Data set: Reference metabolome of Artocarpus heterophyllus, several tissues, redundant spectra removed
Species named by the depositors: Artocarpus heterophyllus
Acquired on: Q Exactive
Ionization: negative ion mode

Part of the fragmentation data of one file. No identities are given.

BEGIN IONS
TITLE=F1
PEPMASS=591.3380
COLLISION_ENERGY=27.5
75.0075 100
183.1386 2
END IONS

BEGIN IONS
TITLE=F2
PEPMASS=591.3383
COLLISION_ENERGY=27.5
75.0075 100
END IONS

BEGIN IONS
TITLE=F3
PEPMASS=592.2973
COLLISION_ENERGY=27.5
59.0125 4
61.9871 100
80.9641 3
121.0286 12
165.0186 9
END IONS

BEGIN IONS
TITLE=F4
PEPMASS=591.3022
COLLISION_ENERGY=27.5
59.0125 100
71.0125 49
73.0282 30
89.0232 45
99.0076 89
113.0233 31
149.0446 31
191.0554 31
549.2901 29
591.3020 22
END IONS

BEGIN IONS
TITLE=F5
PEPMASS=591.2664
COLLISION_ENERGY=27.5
59.0126 100
71.0126 38
73.0281 22
85.0284 17
101.0232 29
113.0234 19
373.2227 12
505.2658 29
547.2769 76
548.2789 12
END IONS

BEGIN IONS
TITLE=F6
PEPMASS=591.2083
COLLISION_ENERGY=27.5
59.0125 68
71.0125 29
73.0282 41
101.0232 32
136.0155 37
151.0392 58
166.0262 41
181.0498 48
387.1450 100
387.2382 33
END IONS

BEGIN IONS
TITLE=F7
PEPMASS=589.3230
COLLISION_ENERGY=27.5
75.0075 100
END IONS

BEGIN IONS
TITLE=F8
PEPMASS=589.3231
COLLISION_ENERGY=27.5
59.0125 26
71.0127 7
89.0231 7
101.0233 7
230.1547 7
253.0929 20
265.2173 19
275.2020 8
293.2123 100
294.2155 13
END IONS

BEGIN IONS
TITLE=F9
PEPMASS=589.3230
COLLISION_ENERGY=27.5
59.0126 34
71.0125 6
89.0235 10
101.0235 12
171.1019 7
195.1382 6
253.0926 40
275.2025 7
293.2124 100
294.2151 8
END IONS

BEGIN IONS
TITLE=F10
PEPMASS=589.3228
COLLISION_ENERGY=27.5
57.0334 2
59.0126 14
71.0125 3
89.0233 4
101.0234 4
113.0961 11
253.0926 16
293.2123 100
294.2156 9
END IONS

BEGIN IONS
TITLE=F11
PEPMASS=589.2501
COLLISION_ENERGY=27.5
59.0125 100
71.0126 36
73.0282 19
85.0283 19
89.0230 14
99.0076 19
101.0232 23
113.0235 13
503.2481 16
545.2595 59
END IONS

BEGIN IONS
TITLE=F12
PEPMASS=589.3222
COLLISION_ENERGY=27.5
75.0075 100
END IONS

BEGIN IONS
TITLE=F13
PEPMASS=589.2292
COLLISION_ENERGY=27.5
59.0125 97
119.0492 100
120.0524 4
325.1445 43
326.1478 5
END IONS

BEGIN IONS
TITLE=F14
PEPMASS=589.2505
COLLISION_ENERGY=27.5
59.0125 100
71.0125 43
73.0283 21
85.0283 19
99.0079 16
101.0234 26
113.0233 18
289.0728 12
503.2508 25
545.2603 67
END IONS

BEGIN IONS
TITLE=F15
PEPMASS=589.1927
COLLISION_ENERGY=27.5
59.0125 18
91.0542 11
109.0284 12
121.0283 11
135.0442 100
161.0598 6
201.0917 10
219.1022 15
341.1391 36
545.2021 21
END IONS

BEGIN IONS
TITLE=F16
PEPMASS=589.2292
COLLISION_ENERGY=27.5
59.0125 100
119.0492 74
120.0529 3
325.1445 31
326.1489 3
END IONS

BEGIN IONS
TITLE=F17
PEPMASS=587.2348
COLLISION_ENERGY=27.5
59.0125 100
71.0126 51
73.0283 33
85.0282 20
89.0232 59
99.0076 79
113.0234 28
149.0447 58
191.0552 38
389.2549 40
END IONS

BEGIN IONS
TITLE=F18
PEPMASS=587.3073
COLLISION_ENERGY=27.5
59.0125 32
71.0126 6
101.0231 6
247.2077 7
253.0931 18
263.2018 11
273.1856 13
291.1967 100
292.1997 7
527.2852 10
END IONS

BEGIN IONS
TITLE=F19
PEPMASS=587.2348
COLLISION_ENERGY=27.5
59.0125 100
71.0126 51
73.0283 33
85.0282 20
89.0232 59
99.0076 79
113.0234 28
149.0447 58
191.0552 38
389.2549 40
END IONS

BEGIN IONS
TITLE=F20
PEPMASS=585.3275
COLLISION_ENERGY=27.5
59.0125 100
71.0125 5
85.0284 3
89.0232 2
101.0231 4
113.0233 3
121.0284 3
395.2443 2
483.2961 5
END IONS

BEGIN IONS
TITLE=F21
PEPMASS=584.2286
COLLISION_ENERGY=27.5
59.0125 100
END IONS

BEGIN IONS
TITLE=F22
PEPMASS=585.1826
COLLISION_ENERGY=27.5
59.0125 32
71.0126 10
73.0282 7
89.0232 12
99.0075 14
119.0491 24
121.0284 100
219.1020 8
377.1456 7
419.1563 17
END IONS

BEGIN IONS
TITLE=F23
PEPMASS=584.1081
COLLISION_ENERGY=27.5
61.9870 30
96.9589 14
123.0443 24
137.0235 56
151.0392 62
152.0470 46
196.0371 100
211.0607 42
540.1174 29
584.1076 43
END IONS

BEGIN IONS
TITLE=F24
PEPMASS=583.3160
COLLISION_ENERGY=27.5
71.0126 7
78.9846 6
79.9561 11
80.9639 75
94.9796 17
134.9750 6
152.9854 6
164.9856 13
225.0072 17
583.3157 100
END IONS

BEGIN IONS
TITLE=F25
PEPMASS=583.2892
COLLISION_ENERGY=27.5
59.0125 100
71.0123 26
150.0716 17
253.0929 42
311.2227 67
365.7448 17
377.4179 21
577.7113 19
583.2894 51
END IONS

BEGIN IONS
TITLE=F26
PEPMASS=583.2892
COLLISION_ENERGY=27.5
59.0126 100
71.0125 16
96.9591 11
186.0092 11
253.0915 19
311.2231 53
379.1932 14
583.2851 34
END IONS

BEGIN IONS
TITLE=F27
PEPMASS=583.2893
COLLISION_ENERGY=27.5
59.0125 100
61.9402 14
96.9589 15
101.0231 14
253.0921 27
253.1358 20
293.2132 14
311.2223 47
469.0804 13
583.2886 32
END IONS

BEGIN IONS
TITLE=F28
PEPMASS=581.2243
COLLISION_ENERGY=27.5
175.0392 15
180.0421 9
190.0629 19
191.0706 13
193.0499 9
205.0864 17
207.0657 8
208.0734 9
389.1607 100
390.1639 10
END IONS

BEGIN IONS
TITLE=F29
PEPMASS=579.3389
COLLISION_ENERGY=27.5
59.0125 13
99.0804 7
101.0233 8
171.1017 8
193.1228 15
225.1491 21
243.1598 8
253.0926 27
343.2488 100
344.2522 9
END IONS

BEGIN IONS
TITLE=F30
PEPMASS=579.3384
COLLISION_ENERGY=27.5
59.0125 19
71.0125 7
89.0232 7
101.0233 8
171.1019 11
193.1229 11
225.1493 17
253.0928 26
343.2488 100
344.2520 10
END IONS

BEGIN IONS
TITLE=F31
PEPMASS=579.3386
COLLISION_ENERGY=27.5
59.0125 52
71.0126 54
87.0076 18
89.0232 52
101.0232 25
113.0233 24
119.0340 19
179.0553 20
255.2327 100
341.1088 36
END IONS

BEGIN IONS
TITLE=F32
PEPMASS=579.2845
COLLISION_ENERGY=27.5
71.0126 8
78.9846 6
79.9560 12
80.9639 75
94.9796 18
148.9904 6
152.9856 6
164.9855 12
225.0072 13
579.2844 100
END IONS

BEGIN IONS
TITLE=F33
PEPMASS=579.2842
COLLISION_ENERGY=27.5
71.0125 9
78.9847 7
79.9560 14
80.9639 85
94.9796 20
148.9905 7
152.9854 8
164.9855 15
225.0071 20
579.2841 100
END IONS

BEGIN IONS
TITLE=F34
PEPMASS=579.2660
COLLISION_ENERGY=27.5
59.0125 57
71.0126 46
85.0282 23
87.0075 17
89.0232 38
101.0234 26
113.0233 39
243.1600 40
519.2446 90
537.2553 100
END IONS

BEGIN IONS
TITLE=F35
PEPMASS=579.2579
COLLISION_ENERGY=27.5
59.0125 100
71.0125 48
87.0073 24
93.0335 64
135.0442 27
173.0448 28
191.0548 32
307.1913 62
449.1526 23
579.2588 35
END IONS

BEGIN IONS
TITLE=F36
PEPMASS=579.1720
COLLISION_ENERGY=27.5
59.0125 20
71.0125 7
91.0177 19
109.0283 79
113.0233 7
135.0078 34
137.0233 8
153.0184 28
471.1140 100
472.1171 9
END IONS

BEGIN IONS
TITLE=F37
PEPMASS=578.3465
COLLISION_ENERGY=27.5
59.0125 17
78.9578 6
80.9640 11
94.9798 2
242.0802 2
279.2330 100
280.2364 10
504.3100 23
505.3156 3
END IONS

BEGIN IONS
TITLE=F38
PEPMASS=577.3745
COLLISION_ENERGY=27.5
99.0075 8
181.1223 9
199.1332 17
207.1020 15
225.1129 39
243.1234 11
277.2173 100
278.2208 7
317.1603 13
577.3749 33
END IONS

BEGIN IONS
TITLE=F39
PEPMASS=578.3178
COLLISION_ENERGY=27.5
59.0125 5
61.9870 100
80.9639 24
94.9797 5
164.9858 4
225.0074 6
279.2329 9
280.2365 13
281.2393 9
282.2425 4
END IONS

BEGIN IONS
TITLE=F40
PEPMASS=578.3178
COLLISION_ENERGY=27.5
59.0125 4
61.9870 100
96.9589 4
279.2331 6
280.2365 10
281.2395 6
282.2423 3
END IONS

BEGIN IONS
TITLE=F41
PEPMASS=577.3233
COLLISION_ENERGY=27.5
59.0125 21
71.0126 10
101.0233 9
121.0285 12
171.1018 17
193.1228 11
225.1492 14
253.0927 26
341.2332 100
342.2370 9
END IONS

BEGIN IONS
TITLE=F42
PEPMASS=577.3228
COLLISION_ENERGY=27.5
59.0125 13
71.0125 8
97.0647 10
101.0232 6
193.1226 12
225.1492 17
243.1597 8
253.0925 27
341.2330 100
342.2368 9
END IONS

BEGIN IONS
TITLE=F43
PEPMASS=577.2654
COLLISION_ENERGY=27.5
59.0125 15
71.0125 35
99.0075 18
101.0232 19
113.0232 16
119.0491 79
151.1118 15
161.0447 29
283.1703 100
577.2648 42
END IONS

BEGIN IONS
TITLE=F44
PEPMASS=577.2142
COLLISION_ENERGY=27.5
59.0125 100
71.0125 32
87.0076 16
89.0232 30
101.0232 20
113.0234 15
119.0340 14
223.1335 52
267.1237 20
309.0828 38
END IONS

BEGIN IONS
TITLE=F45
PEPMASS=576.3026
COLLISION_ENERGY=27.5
61.9870 100
277.2171 3
278.2209 4
END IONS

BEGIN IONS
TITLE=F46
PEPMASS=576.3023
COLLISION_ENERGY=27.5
59.0125 3
61.9871 100
80.9639 9
94.9798 2
225.0079 2
277.2173 6
278.2209 9
279.2237 6
280.2288 2
END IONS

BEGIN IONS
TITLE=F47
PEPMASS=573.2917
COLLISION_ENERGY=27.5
59.0125 100
71.0126 40
73.0283 17
85.0282 20
89.0232 22
99.0076 24
101.0233 23
113.0234 26
531.2811 32
573.2944 31
END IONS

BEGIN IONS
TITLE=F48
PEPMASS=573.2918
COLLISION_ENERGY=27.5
59.0125 100
71.0126 43
73.0282 28
89.0232 41
99.0076 86
101.0232 21
149.0447 30
164.0344 24
191.0555 32
369.1818 47
END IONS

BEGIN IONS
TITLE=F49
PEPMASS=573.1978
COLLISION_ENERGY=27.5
59.0125 96
71.0126 39
73.0283 15
89.0233 16
99.0077 19
101.0232 24
113.0235 19
119.0492 100
191.0554 15
325.1434 31
END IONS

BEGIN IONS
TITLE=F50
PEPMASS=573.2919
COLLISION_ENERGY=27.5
59.0125 100
71.0126 44
73.0281 18
85.0283 19
89.0233 38
99.0076 21
101.0232 30
113.0233 23
513.2696 57
573.2932 17
END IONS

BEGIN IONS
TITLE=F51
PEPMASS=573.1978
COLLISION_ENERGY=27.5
59.0125 67
61.9869 13
71.0126 21
73.0282 10
89.0230 12
99.0074 30
101.0231 10
119.0493 100
149.0443 9
325.1447 32
END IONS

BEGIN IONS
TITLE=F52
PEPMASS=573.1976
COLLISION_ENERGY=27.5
59.0125 15
121.0284 36
134.0362 14
135.0442 100
147.0442 17
177.0912 15
189.0912 36
203.1071 99
325.1444 54
529.2077 22
END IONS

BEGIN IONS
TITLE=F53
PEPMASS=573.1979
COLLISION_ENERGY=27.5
59.0125 100
71.0124 38
89.0232 24
96.9587 45
119.0490 50
135.0443 30
193.0651 32
243.0663 24
325.1447 43
537.1633 34
END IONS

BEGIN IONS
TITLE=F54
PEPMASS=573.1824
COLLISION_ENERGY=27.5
59.0125 25
71.0124 12
73.0282 12
99.0076 12
163.0393 56
178.0627 76
193.0865 100
375.2746 22
487.1830 16
529.1915 21
END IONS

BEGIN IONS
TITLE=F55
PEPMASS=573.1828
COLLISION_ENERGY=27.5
59.0126 70
71.0126 23
99.0074 17
101.0233 14
163.0394 58
178.0630 65
193.0169 56
193.0864 100
375.2748 21
487.1822 15
END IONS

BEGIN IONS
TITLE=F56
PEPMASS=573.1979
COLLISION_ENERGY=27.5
59.0125 100
71.0126 43
73.0282 27
89.0232 34
99.0076 62
101.0232 22
113.0234 19
149.0446 25
191.0553 24
531.2805 29
END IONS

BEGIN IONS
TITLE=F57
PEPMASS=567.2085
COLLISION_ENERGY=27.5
59.0125 100
71.0125 78
89.0232 99
101.0233 41
113.0233 32
119.0340 37
162.0314 33
179.0343 35
194.0579 32
209.0815 43
END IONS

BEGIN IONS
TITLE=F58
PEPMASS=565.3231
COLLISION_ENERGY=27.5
59.0125 21
71.0125 10
101.0232 9
139.1118 10
171.1019 29
211.1334 15
229.1445 9
253.0926 28
329.2333 100
330.2364 9
END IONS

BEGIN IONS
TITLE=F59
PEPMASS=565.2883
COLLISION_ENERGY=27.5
59.0125 100
71.0125 39
73.0283 16
85.0283 16
89.0231 32
99.0076 26
101.0233 24
113.0233 18
196.0371 19
505.2654 41
END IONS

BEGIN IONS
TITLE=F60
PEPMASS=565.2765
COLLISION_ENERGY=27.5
78.9578 14
152.9951 15
227.0322 4
255.2328 100
256.2359 9
267.0126 2
483.2729 47
484.2744 5
END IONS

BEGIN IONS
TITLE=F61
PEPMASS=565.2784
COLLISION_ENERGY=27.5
59.0126 100
62.0354 19
78.9579 25
137.0962 62
160.1495 22
269.0706 60
293.2109 45
327.0307 21
427.0626 32
565.2834 39
END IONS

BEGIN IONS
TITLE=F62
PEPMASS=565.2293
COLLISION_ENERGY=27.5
59.0125 68
71.0125 45
85.0283 20
119.0492 46
151.0028 36
165.0549 25
271.0615 23
361.1656 54
505.2069 100
523.2173 42
END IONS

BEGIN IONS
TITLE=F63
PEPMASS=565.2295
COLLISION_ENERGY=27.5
59.0125 6
109.0283 6
121.0284 19
122.0364 12
147.0443 8
165.0548 28
179.0707 9
346.1419 10
361.1656 100
362.1689 11
END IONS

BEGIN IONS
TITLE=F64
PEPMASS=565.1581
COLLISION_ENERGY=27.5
59.0125 22
71.0126 14
83.0126 9
107.0127 13
119.0492 33
151.0028 44
227.0711 10
270.0533 9
271.0612 33
565.1558 100
END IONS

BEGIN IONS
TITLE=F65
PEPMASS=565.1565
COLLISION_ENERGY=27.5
59.0125 33
137.0235 44
148.0157 20
151.0392 50
152.0471 41
176.0107 100
191.0344 88
196.0371 84
211.0606 70
373.1139 82
END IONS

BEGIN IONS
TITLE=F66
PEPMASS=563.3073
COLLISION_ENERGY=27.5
59.0125 44
71.0125 20
85.0283 17
89.0232 13
101.0232 16
171.1018 23
211.1332 14
253.0927 41
327.2176 100
503.3232 15
END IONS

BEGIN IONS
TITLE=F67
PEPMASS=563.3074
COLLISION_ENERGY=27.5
59.0125 22
71.0125 11
85.0282 12
101.0232 10
171.1018 24
191.0554 9
211.1333 14
229.1440 10
253.0926 30
327.2175 100
END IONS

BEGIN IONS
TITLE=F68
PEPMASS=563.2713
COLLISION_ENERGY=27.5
59.0125 100
71.0126 37
73.0282 18
85.0283 12
89.0232 24
99.0076 32
101.0232 19
113.0234 18
521.2623 33
563.2711 50
END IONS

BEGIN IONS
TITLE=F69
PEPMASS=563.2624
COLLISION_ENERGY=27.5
59.0125 100
61.9868 6
71.0126 9
291.1957 39
503.3398 10
527.2829 11
END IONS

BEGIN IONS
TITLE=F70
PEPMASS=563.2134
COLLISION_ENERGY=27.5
59.0125 100
71.0126 61
73.0282 46
83.0126 13
85.0283 18
89.0231 19
101.0233 51
113.0234 33
341.1394 56
503.1921 14
END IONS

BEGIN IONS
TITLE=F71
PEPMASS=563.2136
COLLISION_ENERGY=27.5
59.0125 15
159.0444 9
160.0522 28
161.0598 7
175.0757 25
177.0548 8
178.0628 7
269.0456 24
329.1395 100
330.1429 10
END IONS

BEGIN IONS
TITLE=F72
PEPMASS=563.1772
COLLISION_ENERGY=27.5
59.0125 54
71.0126 14
93.0334 91
113.0234 15
121.0285 45
137.0235 81
197.0603 11
227.0709 100
413.1085 15
455.1193 25
END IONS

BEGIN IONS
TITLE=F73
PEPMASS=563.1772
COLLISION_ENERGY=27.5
59.0125 50
71.0125 28
119.0492 35
136.0157 28
151.0393 42
195.0656 28
227.0710 100
315.1240 23
329.1394 34
359.1463 26
END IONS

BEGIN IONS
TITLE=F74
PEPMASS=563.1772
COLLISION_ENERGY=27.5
59.0125 52
71.0126 14
93.0333 94
113.0233 13
121.0284 47
137.0235 81
197.0599 12
227.0709 100
413.1088 13
455.1191 21
END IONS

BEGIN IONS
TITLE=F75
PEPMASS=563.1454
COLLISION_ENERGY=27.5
59.0126 87
71.0125 39
72.9919 65
85.0283 100
89.0232 97
117.0183 60
133.0133 90
191.0188 58
209.0289 27
337.0938 25
END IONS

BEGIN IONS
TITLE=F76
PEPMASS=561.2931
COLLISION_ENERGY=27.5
59.0125 100
71.0126 48
73.0282 31
89.0232 19
101.0232 43
119.0492 23
217.0870 20
289.1809 39
307.1913 55
561.2897 64
END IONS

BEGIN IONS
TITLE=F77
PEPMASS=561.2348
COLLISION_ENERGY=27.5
59.0125 25
109.0284 15
121.0285 24
135.0442 37
151.0392 16
205.0865 16
219.1022 17
325.1444 15
342.1472 20
357.1707 100
END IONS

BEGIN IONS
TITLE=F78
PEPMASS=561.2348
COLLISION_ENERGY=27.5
59.0125 100
71.0126 36
73.0282 18
85.0283 16
89.0233 14
99.0077 19
101.0233 20
171.1021 27
519.2235 24
561.2377 16
END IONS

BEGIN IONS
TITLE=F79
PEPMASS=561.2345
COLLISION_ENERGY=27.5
59.0125 27
109.0285 17
121.0285 26
135.0442 38
151.0392 16
205.0866 19
219.1022 17
325.2015 16
342.1469 21
357.1707 100
END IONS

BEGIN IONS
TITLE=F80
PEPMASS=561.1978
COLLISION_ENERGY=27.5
59.0125 24
71.0126 10
73.0283 7
101.0233 8
121.0286 7
136.0156 76
151.0392 100
191.0556 11
357.1344 78
358.1375 8
END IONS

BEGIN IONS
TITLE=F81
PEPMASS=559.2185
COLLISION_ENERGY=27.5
59.0125 100
71.0126 42
73.0282 71
83.0126 18
101.0233 60
113.0232 14
119.0492 61
215.0707 26
217.0864 84
337.1446 70
END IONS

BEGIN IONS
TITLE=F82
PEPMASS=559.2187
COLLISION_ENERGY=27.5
59.0125 5
119.0492 100
150.0314 5
175.0755 6
203.0708 29
217.0865 9
220.0740 6
235.0972 63
355.1551 50
356.1588 6
END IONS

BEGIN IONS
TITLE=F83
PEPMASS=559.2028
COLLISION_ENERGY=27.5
59.0125 100
71.0125 37
73.0282 15
85.0282 14
89.0232 19
101.0233 20
113.0233 23
135.0442 22
163.0754 13
457.1720 17
END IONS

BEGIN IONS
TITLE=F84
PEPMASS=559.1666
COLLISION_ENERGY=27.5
59.0124 11
71.0123 8
99.0077 8
125.0232 10
146.0364 42
161.0599 18
164.0468 33
179.0705 100
473.1652 11
515.1750 22
END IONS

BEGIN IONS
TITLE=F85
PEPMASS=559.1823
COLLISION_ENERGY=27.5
59.0125 7
71.0125 6
119.0492 100
121.0285 8
135.0442 21
217.0865 6
219.1018 5
265.0870 26
355.1549 21
559.1805 11
END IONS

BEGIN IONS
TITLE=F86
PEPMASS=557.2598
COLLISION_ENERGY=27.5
59.0125 100
71.0126 10
101.0232 9
133.0285 20
161.0964 13
187.1122 20
189.0913 10
353.1024 23
359.2800 15
557.2567 70
END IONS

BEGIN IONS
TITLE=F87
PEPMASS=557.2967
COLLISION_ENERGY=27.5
59.0125 100
71.0126 41
73.0282 22
85.0283 15
99.0074 14
101.0233 21
113.0232 18
161.0446 13
515.2856 41
557.2960 40
END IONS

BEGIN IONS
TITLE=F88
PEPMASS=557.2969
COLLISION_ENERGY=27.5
59.0125 53
83.0491 10
179.1070 32
197.1177 91
209.1177 78
241.1082 11
315.1453 18
525.2705 100
526.2742 17
557.3010 17
END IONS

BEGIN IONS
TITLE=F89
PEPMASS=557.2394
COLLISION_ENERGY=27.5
59.0125 19
71.0126 8
93.0334 8
121.0284 9
137.0235 12
221.0812 7
241.0502 12
377.1756 8
395.1862 100
396.1898 13
END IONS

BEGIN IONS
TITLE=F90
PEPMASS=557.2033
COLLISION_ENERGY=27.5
59.0126 50
93.0334 100
94.0367 30
108.0205 26
119.0492 23
197.1176 16
201.0552 60
202.0584 37
209.1175 21
525.2719 15
END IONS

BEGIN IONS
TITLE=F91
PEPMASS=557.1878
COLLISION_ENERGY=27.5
59.0125 2
93.0334 58
99.0076 4
137.0235 100
138.0268 3
END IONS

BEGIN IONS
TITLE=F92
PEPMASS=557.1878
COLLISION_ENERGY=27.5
59.0125 8
71.0125 3
89.0231 2
93.0334 49
99.0076 2
113.0232 2
137.0234 100
138.0269 4
221.0815 2
395.1862 6
END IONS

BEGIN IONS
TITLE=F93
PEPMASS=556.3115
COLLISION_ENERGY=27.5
59.0125 5
71.0126 5
78.9584 2
89.0232 3
101.0235 2
161.0438 2
253.0926 16
277.2173 100
278.2206 11
314.9695 2
END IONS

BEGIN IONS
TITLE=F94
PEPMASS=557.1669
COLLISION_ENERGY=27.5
59.0125 36
71.0126 11
105.0335 22
133.0285 59
167.0342 17
219.0658 13
283.0612 21
335.0925 36
353.1028 100
357.2646 14
END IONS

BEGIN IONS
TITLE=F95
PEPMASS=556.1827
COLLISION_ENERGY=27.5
59.0126 8
95.0127 16
123.0077 96
197.1175 10
209.1175 6
216.0424 16
257.0819 5
352.1190 100
353.1220 11
525.2714 9
END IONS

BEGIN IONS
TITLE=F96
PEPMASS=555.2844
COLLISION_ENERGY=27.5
71.0126 7
78.9847 6
79.9560 11
80.9639 72
94.9796 17
148.9905 7
152.9854 5
164.9855 13
225.0070 15
555.2843 100
END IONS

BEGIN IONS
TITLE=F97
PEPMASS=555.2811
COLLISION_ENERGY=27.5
59.0125 94
71.0126 55
73.0282 37
89.0232 56
99.0076 100
113.0233 17
131.0341 19
149.0446 43
191.0555 33
555.2783 20
END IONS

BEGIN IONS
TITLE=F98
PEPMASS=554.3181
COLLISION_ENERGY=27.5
59.0124 2
61.9870 100
79.9560 2
80.9640 13
94.9794 3
255.2324 7
256.2359 9
257.2392 6
428.8762 2
473.2791 2
END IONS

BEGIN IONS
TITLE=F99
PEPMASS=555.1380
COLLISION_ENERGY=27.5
59.0125 5
78.9578 16
79.9559 3
96.9589 100
96.9682 25
98.0236 4
END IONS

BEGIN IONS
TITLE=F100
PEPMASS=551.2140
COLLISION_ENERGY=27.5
59.0125 100
71.0126 59
85.0284 31
89.0231 54
101.0232 36
134.0361 21
175.0390 25
193.0498 37
227.0714 32
359.1509 59
END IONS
